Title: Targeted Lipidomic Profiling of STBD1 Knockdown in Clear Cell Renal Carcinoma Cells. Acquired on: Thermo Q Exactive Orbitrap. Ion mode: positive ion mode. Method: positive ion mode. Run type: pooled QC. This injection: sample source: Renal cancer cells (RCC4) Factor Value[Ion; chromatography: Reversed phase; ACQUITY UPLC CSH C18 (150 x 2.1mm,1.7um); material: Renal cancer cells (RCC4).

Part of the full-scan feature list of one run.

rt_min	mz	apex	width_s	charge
6.46	752.5228	1.6e5	11	1
6.46	803.2436	1.5e5	6	1
6.46	368.3887	1.4e5	8	-
6.46	413.2663	8.7e4	128	-
6.46	800.5802	7.0e4	34	1
6.46	338.0925	6.3e4	140	-
6.46	795.5176	5.9e4	18	-
6.46	371.1012	4.6e4	6	-
6.49	623.5036	1.0e5	6	1
6.49	512.4160	7.5e4	11	-
6.49	702.5072	6.8e4	11	-
6.49	228.1957	5.8e4	11	-
6.49	468.3898	5.4e4	26	-
6.49	255.2316	3.6e4	13	-
6.51	675.4228	7.0e5	8	1
6.51	691.3967	6.7e5	8	1
6.51	684.4832	5.5e5	6	1
6.51	519.3680	3.6e5	6	1
6.51	313.2735	2.4e5	15	1
6.51	226.9514	1.6e5	204	-
6.51	385.2939	1.2e5	6	-
6.51	696.4836	8.4e4	8	-
6.51	533.3474	7.6e4	6	-
6.51	817.4993	6.4e4	18	-
6.51	430.9141	6.0e4	65	-
6.51	614.4836	5.8e4	18	-
6.51	227.1276	5.8e4	6	-
6.51	812.5443	5.3e4	18	-
6.51	281.2472	5.0e4	13	-
6.51	283.1903	4.9e4	18	-
6.51	285.2059	4.8e4	8	-
6.51	900.5593	4.1e4	8	-
6.51	658.5100	4.1e4	10	-
6.51	313.2373	3.7e4	20	-
6.54	385.2735	6.0e5	10	1
6.54	821.5326	2.6e5	11	1
6.54	578.5119	1.4e5	6	-
6.54	498.4881	9.6e4	8	1
6.54	1338.7897	7.4e4	7	-
6.54	285.2421	6.8e4	13	-
6.54	230.2476	6.6e4	18	-
6.54	241.2157	4.3e4	8	-
6.54	298.2456	4.3e4	11	-
6.54	363.3104	3.9e4	13	-
6.54	284.2948	3.6e4	11	-
6.57	339.2893	8.0e5	13	1
6.57	1356.8017	7.6e5	7	1
6.57	475.2974	5.5e5	7	1
6.57	1378.7836	4.8e5	7	1
6.57	632.4803	3.6e5	7	1
6.57	838.5594	3.4e5	13	1
6.57	843.5150	2.4e5	19	1
6.57	865.4971	1.8e5	21	1
6.57	492.3237	1.8e5	7	1
6.57	618.4646	1.8e5	7	-
6.57	576.4178	1.1e5	7	-
6.57	1400.7624	1.1e5	7	-
6.57	1373.8277	6.5e4	7	-
6.59	729.5279	5.0e4	16	-
6.59	730.5234	4.6e4	16	-
6.62	828.5550	3.9e4	8	1
6.65	582.5461	5.8e4	8	1
6.65	777.5069	4.0e4	11	-
6.65	717.5547	3.8e4	10	-
6.67	1153.7218	6.3e5	8	1
6.67	1175.7035	3.9e5	8	1
6.67	414.4306	3.0e5	8	1
6.67	520.5093	1.7e5	7	1
6.67	1197.6856	1.7e5	8	1
6.67	700.5726	1.4e5	8	1
6.67	634.4812	1.1e5	13	1
6.67	682.5620	1.1e5	8	1
6.67	1135.7115	7.8e4	8	1
6.67	1191.6692	4.2e4	7	-
6.67	862.6262	3.9e4	7	1
6.70	608.4655	1.4e5	11	1
6.70	538.5199	4.8e4	7	-
6.73	311.2580	6.7e4	23	1
6.73	538.5929	3.9e4	15	1
6.73	750.5645	3.6e4	10	1
6.78	803.5230	1.6e5	21	1
6.78	785.5123	6.5e4	10	1
6.78	429.3732	5.1e4	7	-
6.78	1022.6636	4.9e4	8	1
6.78	878.5700	3.7e4	8	1
6.81	600.5569	1.4e5	7	1
6.81	442.3543	1.0e5	8	-
6.81	449.3605	9.7e4	8	-
6.81	427.3787	5.2e4	7	-
6.81	622.5389	4.4e4	7	1
6.84	697.5260	2.4e5	10	1
6.84	614.5025	8.3e4	7	1
6.84	623.5043	7.4e4	8	1
6.84	765.5136	5.2e4	8	-
6.84	736.4921	3.9e4	10	-
6.87	566.4186	1.3e5	8	1
6.87	1112.5962	9.1e4	7	1
6.87	834.5949	7.8e4	7	-
6.87	801.5989	7.7e4	10	-
6.87	856.5766	6.3e4	7	1
